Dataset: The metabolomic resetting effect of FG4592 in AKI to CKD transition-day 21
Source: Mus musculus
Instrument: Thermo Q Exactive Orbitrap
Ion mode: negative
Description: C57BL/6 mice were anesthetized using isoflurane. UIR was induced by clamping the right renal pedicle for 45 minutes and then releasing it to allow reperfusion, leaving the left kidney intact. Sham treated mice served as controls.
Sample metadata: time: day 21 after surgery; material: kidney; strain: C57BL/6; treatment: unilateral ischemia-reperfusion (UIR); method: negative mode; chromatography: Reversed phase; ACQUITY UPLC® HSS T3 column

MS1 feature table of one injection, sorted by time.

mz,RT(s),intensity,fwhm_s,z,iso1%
269.034,811,7.9e4,37,-,-
348.011,811,7.0e4,40,-,-
451.131,811,5.6e4,8,-,-
403.127,812,2.6e5,49,-,-
143.921,812,1.1e5,131,-,-
541.073,812,5.5e4,22,-,-
560.330,812,5.4e4,9,-,-
409.236,814,6.0e5,6,-,-
449.174,814,3.0e5,6,-,-
293.213,814,2.1e5,12,-,-
486.148,814,1.8e5,31,-,-
461.268,814,1.4e5,6,-,-
331.268,814,1.3e5,31,-,-
327.218,814,1.1e5,81,-,-
171.138,814,8.7e4,6,-,-
585.353,814,8.5e4,17,-,-
149.999,814,8.2e4,37,-,-
118.014,814,8.1e4,37,-,-
104.042,814,7.2e4,34,-,-
184.061,814,6.5e4,15,-,-
145.998,814,5.9e4,17,-,-
92.955,814,5.1e4,28,-,-
508.341,815,2.0e5,17,-,-
857.677,815,1.4e5,45,-,-
558.334,815,1.4e5,15,-,-
515.124,815,1.2e5,32,-,-
571.371,815,9.3e4,20,-,-
640.293,815,9.3e4,14,-,-
775.599,815,5.4e4,17,-,-
359.296,817,6.4e5,25,1,27
498.263,817,5.1e5,9,-,-
110.006,817,1.6e5,84,-,-
638.332,817,1.0e5,12,-,-
115.058,817,1.0e5,37,-,-
519.067,817,4.7e4,12,-,-
223.082,817,4.2e4,14,-,-
305.213,818,2.4e5,5,-,-
196.983,818,8.3e4,28,-,-
189.041,818,6.5e4,23,-,-
519.176,818,6.3e4,18,-,-
856.609,818,5.9e4,12,-,-
162.048,818,5.0e4,14,-,-
89.175,818,4.5e4,17,-,-
94.509,818,4.2e4,28,-,-
535.305,820,1.9e5,11,-,-
375.185,820,1.0e5,19,-,-
149.988,820,9.5e4,22,-,-
159.938,820,8.3e4,23,-,-
114.018,820,6.3e4,17,-,-
164.057,820,5.6e4,17,-,-
143.070,820,5.1e4,23,-,-
525.303,821,5.8e5,6,-,-
512.300,821,5.5e5,5,-,-
371.066,821,3.5e5,6,-,-
157.900,821,7.7e4,28,-,-
870.587,821,7.2e4,28,-,-
582.378,821,5.6e4,8,-,-
133.049,821,5.6e4,32,-,-
169.014,821,5.2e4,34,-,-
167.034,821,4.7e4,11,-,-
503.145,821,4.0e4,9,-,-
686.331,823,3.9e5,9,-,-
351.185,823,3.8e5,11,-,-
295.228,823,3.2e5,6,-,-
148.060,823,1.3e5,29,-,-
435.252,823,1.1e5,12,-,-
127.050,823,6.8e4,22,-,-
225.113,823,5.8e4,12,-,-
110.034,823,5.6e4,31,-,-
167.045,823,5.4e4,17,-,-
153.867,823,5.2e4,19,-,-
357.123,824,3.0e5,6,-,-
481.333,824,2.5e5,11,1,47
311.118,824,1.7e5,6,-,-
136.039,824,1.1e5,498,-,-
241.083,824,1.0e5,101,-,-
227.128,824,8.3e4,25,-,-
94.979,824,7.9e4,23,-,-
825.549,824,7.2e4,29,-,-
162.055,824,6.9e4,20,-,-
485.093,824,5.6e4,8,-,-
811.569,824,4.9e4,25,-,-
662.332,826,6.1e5,6,-,-
198.032,826,3.8e5,151,-,-
831.597,826,1.5e5,39,-,-
749.574,826,1.3e5,43,-,-
140.034,826,1.2e5,415,-,-
139.002,826,8.5e4,12,-,-
810.530,828,2.6e5,48,-,-
525.114,828,2.6e5,14,1,41
151.014,828,2.2e5,46,-,-
351.254,828,2.0e5,11,-,-
707.388,828,1.0e5,9,-,-
109.932,828,1.0e5,101,-,-
150.055,828,8.1e4,37,-,-
860.574,828,7.8e4,28,-,-
190.014,828,6.5e4,22,-,-
145.097,828,5.9e4,9,-,-
125.927,829,5.0e5,127,-,-
461.098,829,4.9e5,42,1,35
347.011,829,3.4e5,40,-,-
109.998,829,2.0e5,72,-,-
539.075,829,1.8e5,48,-,-
299.259,829,1.4e5,23,-,-
253.093,829,1.1e5,25,-,-
637.524,829,1.0e5,6,-,-
585.081,829,8.2e4,12,-,-
155.045,829,7.9e4,29,-,-
393.017,829,7.9e4,54,-,-
111.007,829,6.2e4,26,-,-
455.354,829,6.0e4,26,-,-
507.103,831,5.6e5,48,1,43
312.255,831,3.4e5,8,-,-
786.531,831,2.5e5,51,1,52
267.233,831,2.1e5,18,-,-
150.990,831,1.7e5,74,-,-
562.316,831,1.6e5,9,-,-
233.154,831,1.6e5,15,-,-
812.544,831,1.6e5,35,1,49
249.149,831,1.4e5,11,-,-
339.233,831,1.3e5,23,-,-
758.499,831,1.2e5,43,-,-
164.009,831,1.1e5,69,-,-
171.102,831,1.1e5,15,-,-
876.576,831,8.9e4,40,-,-
167.034,831,8.1e4,6,-,-
404.129,831,8.0e4,19,-,-
738.509,831,7.6e4,31,-,-
161.034,831,6.2e4,29,-,-
83.023,831,5.9e4,25,-,-
89.175,831,5.6e4,17,-,-
624.225,832,5.2e5,6,-,-
816.578,832,4.4e5,45,-,-
830.593,832,3.4e5,49,-,-
106.003,832,2.8e5,66,-,-
546.282,832,2.1e5,6,-,-
147.029,832,1.9e5,461,-,-
885.551,832,1.8e5,48,1,72
811.534,832,1.7e5,29,-,-
216.853,832,1.2e5,25,-,-
142.086,832,1.1e5,34,-,-
141.029,832,9.8e4,40,-,-
208.097,832,8.7e4,5,-,-
775.546,832,8.4e4,25,-,-
327.234,832,7.1e4,17,-,-
834.527,832,6.3e4,23,-,-
818.553,832,5.8e4,12,-,-
870.540,832,3.1e4,12,-,-
161.009,834,3.5e5,84,-,-
165.934,834,3.0e5,31,-,-
118.003,834,2.9e5,60,-,-
437.267,834,2.4e5,11,-,-
285.077,834,2.2e5,350,-,-
748.523,834,1.6e5,23,-,-
197.066,834,1.5e5,15,-,-
872.603,834,1.4e5,25,1,49
793.504,834,1.3e5,19,1,55
371.156,834,1.3e5,26,-,-
434.264,834,1.3e5,14,-,-
782.499,834,1.0e5,15,-,-
836.548,834,1.0e5,34,-,-
291.197,834,9.8e4,12,-,-
722.513,834,8.9e4,40,-,-
495.342,834,8.9e4,19,-,-
810.567,834,8.8e4,46,-,-
489.253,834,8.2e4,11,-,-
171.019,834,6.7e4,31,-,-
212.057,834,5.9e4,8,-,-
753.384,835,4.6e5,8,-,-
671.467,835,2.2e5,31,-,-
862.598,835,2.1e5,46,-,-
554.337,835,2.0e5,28,-,-
853.578,835,1.9e5,43,-,-
450.135,835,1.9e5,48,-,-
95.023,835,1.3e5,14,-,-
801.549,835,1.2e5,28,-,-
149.999,835,1.0e5,22,-,-
166.050,835,1.0e5,35,-,-
669.451,835,1.0e5,15,-,-
157.086,835,9.7e4,40,-,-
174.022,835,8.7e4,12,-,-
858.680,835,7.3e4,48,-,-
126.928,835,7.0e4,49,-,-
684.426,835,6.6e4,15,-,-
818.587,835,6.0e4,11,-,-
554.383,835,5.5e4,26,-,-
201.112,835,5.4e4,14,-,-
327.112,837,4.4e5,46,-,-
379.281,837,3.1e5,34,-,-
140.985,837,1.8e5,124,-,-
133.998,837,1.2e5,109,-,-
149.987,837,1.1e5,80,-,-
653.162,837,1.0e5,39,-,-
488.316,837,8.5e4,8,-,-
257.069,837,7.9e4,51,-,-
164.057,837,7.0e4,9,-,-
135.944,837,6.8e4,11,-,-
118.931,837,6.8e4,9,-,-
144.019,837,5.1e4,11,-,-
575.185,837,4.8e4,9,-,-
443.248,838,4.3e5,17,1,34
433.264,838,3.5e5,25,-,-
391.253,838,3.4e5,23,1,24
449.313,838,2.9e5,20,1,29
121.003,838,2.6e5,92,-,-
219.051,838,2.2e5,340,-,-
319.228,838,2.2e5,9,-,-
157.917,838,2.1e5,14,-,-
303.233,838,1.7e5,65,-,-
527.319,838,1.7e5,11,-,-
824.546,838,1.5e5,37,-,-
551.309,838,1.4e5,12,-,-
367.229,838,1.3e5,9,-,-
125.023,838,1.1e5,522,-,-
776.548,838,1.0e5,8,-,-
586.328,838,1.0e5,9,-,-
902.577,838,8.6e4,8,-,-
820.571,838,7.7e4,29,-,-
98.023,838,7.7e4,14,-,-
840.577,838,7.1e4,26,-,-
455.251,840,6.3e5,43,-,-
828.577,840,5.6e5,49,-,-
569.338,840,5.0e5,31,1,43
121.028,840,4.1e5,46,-,-
827.565,840,3.9e5,48,-,-
379.270,840,3.0e5,37,1,36
845.576,840,2.9e5,40,1,42
887.566,840,2.9e5,23,-,-
393.269,840,1.5e5,25,-,-
561.223,840,1.5e5,22,-,-
405.304,840,1.4e5,37,-,-
745.552,840,1.3e5,40,-,-
863.602,840,1.3e5,34,-,-
683.425,840,1.3e5,6,-,-
584.394,840,1.1e5,6,-,-
773.535,840,9.8e4,42,-,-
293.176,840,8.5e4,6,-,-
900.563,840,7.0e4,11,-,-
162.030,840,5.2e4,12,-,-
